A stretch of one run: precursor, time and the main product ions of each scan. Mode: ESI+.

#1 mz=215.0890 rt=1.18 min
strong (>30%): 215.0894
medium (5-30%): 84.9604 109.0654 137.0607 155.0341 158.9283 170.0824 179.0705
weak (<5%): 93.0702 95.0500 111.0437 113.0606 116.0713 141.0187 151.0757

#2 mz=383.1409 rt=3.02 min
strong (>30%): 383.1358
medium (5-30%): 99.0451 109.0657 147.0806 153.0546 182.0820 189.0921 203.0708 231.1024 245.0455 259.0972 305.0655 316.0841 319.0822 319.1181 329.1033 347.0777 347.1139 347.1513 348.1109 351.1160 365.0867

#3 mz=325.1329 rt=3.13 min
strong (>30%): 127.0755 161.0969 163.0758 173.0967 175.0760 191.0708 201.0908 205.0847 215.1065 219.0660 229.0868 243.1009 247.0600 247.0981 261.0765 261.1133 265.1110 279.1245 289.1087 293.1127 307.0830 307.1203

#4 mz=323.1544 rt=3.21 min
strong (>30%): 157.1014 161.0965 173.0967 175.0761 185.0970 189.0908 199.1127 203.0695 217.0863 222.1135 231.1026 245.0447 245.0797 259.0970 259.1339 263.0940 277.1093 291.0950 291.1369 305.0665 305.1051 305.1404

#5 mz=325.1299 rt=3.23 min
strong (>30%): 81.0708 89.0604 99.0810 133.0862 173.0966 189.0915 201.0914 215.1062 219.1018 229.0864 233.0800 243.1022 247.0598 247.0959 261.1118 289.1080 307.0813 307.1191 325.1270
medium (5-30%): 159.0807 205.0492 233.1164

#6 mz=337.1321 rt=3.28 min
strong (>30%): 150.0775 305.1112 319.1205 337.1291
medium (5-30%): 119.0860 189.0917 203.1075 213.0908 217.0867 227.1072 231.0661 231.1008 245.0458 245.1147 255.1382 259.1001 273.1133 277.0720 291.1248 301.1101 319.0819 319.1578

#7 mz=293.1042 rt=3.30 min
strong (>30%): 86.0971 99.0446 187.1117 215.1060 229.1224 233.0785 247.1324 275.0981 275.1302 293.1035
medium (5-30%): 120.0810 159.0808 173.0959 180.1024 187.0751 191.1070 201.0900 215.0696 229.0852 233.1185 247.0956 275.0556

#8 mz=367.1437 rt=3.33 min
strong (>30%): 109.0658 119.0866 161.0970 175.0764 201.0922 215.0718 215.1082 229.0879 229.1239 243.1029 247.0978 261.1143 271.0988 289.0743 289.1128 303.1261 307.0839 317.1110 331.1211 331.1556 335.1243 349.1324

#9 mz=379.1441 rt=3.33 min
strong (>30%): 361.1302 379.1388
medium (5-30%): 95.0498 109.0653 119.0859 173.0969 182.0459 182.0820 196.0607 227.1078 241.0868 255.1020 259.0985 269.1177 301.0744 301.1132 315.0923 315.1249 319.1261 329.1128 347.0814 347.1223

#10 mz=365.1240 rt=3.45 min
strong (>30%): 287.0937 301.1447 347.1169 347.1554 365.1227
medium (5-30%): 125.0604 203.0706 217.0868 227.0713 231.1025 249.1240 259.0965 269.1183 273.0771 283.1335 287.1294 301.1104 305.1046 319.1558 329.1081 329.1449 333.1004

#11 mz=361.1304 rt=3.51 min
strong (>30%): 361.1303
medium (5-30%): 81.0707 93.0704 95.0862 107.0861 123.0809 135.0809 141.0548 149.0601 205.0865 255.1029 255.1387 297.1489 301.1131 301.1458 315.1273 315.1592 317.1380 326.1319 343.0844 343.1218 343.1557

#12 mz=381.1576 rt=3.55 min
strong (>30%): 261.0771 303.0874 317.1406 363.1068 363.1435 381.1557
medium (5-30%): 109.0654 187.1122 201.0914 215.1077 229.1236 233.0816 257.1191 271.1332 289.0724 289.1445 299.1295 303.1250 321.1355 345.1341 349.0903 349.1352

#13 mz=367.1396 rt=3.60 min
strong (>30%): 109.0653 173.0960 189.0905 201.0923 215.1067 229.0856 229.1227 233.0802 243.1018 243.1382 247.0956 257.1179 271.1333 289.0714 289.1081 289.1439 303.1242 317.1052 331.1554 349.1273 349.1654 367.1372

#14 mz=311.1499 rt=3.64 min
strong (>30%): 149.0960 163.0753 173.0963 177.0910 187.1121 191.0699 191.1068 205.0862 205.1223 215.1069 219.0296 219.0650 219.1012 233.0814 233.1174 247.1332 251.0914 261.1129 275.1283 279.0874 293.1392 311.1477

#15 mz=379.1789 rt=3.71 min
strong (>30%): 109.0653 213.0925 241.1221 255.1385 273.1136 273.1487 283.1336 301.1095 301.1450 315.1591 319.1218 333.1346 343.1554 347.1203 361.1652 379.1737
medium (5-30%): 173.0971 199.1126 213.1282 227.1077 227.1437 287.1297

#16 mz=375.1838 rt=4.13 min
strong (>30%): 297.1489 357.1701 375.1809
medium (5-30%): 81.0708 107.0860 109.0653 123.0809 131.0496 135.0809 157.1013 201.0919 227.1073 241.1232 255.1380 283.0976 297.1126 311.1650 315.1240 315.1604 329.1762 339.1593 357.1339

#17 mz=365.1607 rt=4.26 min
strong (>30%): 157.1016 185.0965 199.1120 227.1067 241.1227 245.0818 245.1181 255.1010 259.1335 269.1542 273.1127 287.1283 287.1642 305.1392 315.1240 329.1752 333.1339 347.1485 347.1864 365.1583
medium (5-30%): 189.0915 231.1016

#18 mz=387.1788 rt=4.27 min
strong (>30%): 95.0861 105.0704 107.0860 119.0859 121.0654 123.0810 135.0809 137.0602 147.0808 149.0968 151.0757 157.1018 161.0967 175.0758 175.1119 189.0914 203.1077 281.1540 323.1656 338.1322 369.1714 369.2081

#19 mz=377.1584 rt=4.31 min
strong (>30%): 299.1283 359.1865 377.1581
medium (5-30%): 135.0807 151.0760 157.1015 211.1124 229.1220 239.1075 239.1438 257.1166 271.1339 281.1547 285.1133 285.1492 299.1645 317.1021 317.1396 341.1765 345.1333 345.1681 359.1485

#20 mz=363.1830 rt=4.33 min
strong (>30%): 285.1501 345.1713 363.1811
medium (5-30%): 215.1064 225.1273 229.1224 243.1018 243.1393 257.1174 257.1539 271.0979 271.1324 285.1138 303.1242 303.1608 313.1452 317.1765 327.1604 331.1193 331.1566 345.1339 345.2085

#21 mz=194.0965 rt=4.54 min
strong (>30%): 194.0970
medium (5-30%): 135.0443
weak (<5%): 107.0497 134.1047 180.0118

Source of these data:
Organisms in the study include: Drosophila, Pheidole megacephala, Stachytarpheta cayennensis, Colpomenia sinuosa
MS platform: Q Exactive
Run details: extract: methanol (100%); material: seawater dissolved organic matter; method: C18 reverse phase, positive mode, Q Exactive; latitude and longitude as deposited: 21.62 N, 158.01 W
Title: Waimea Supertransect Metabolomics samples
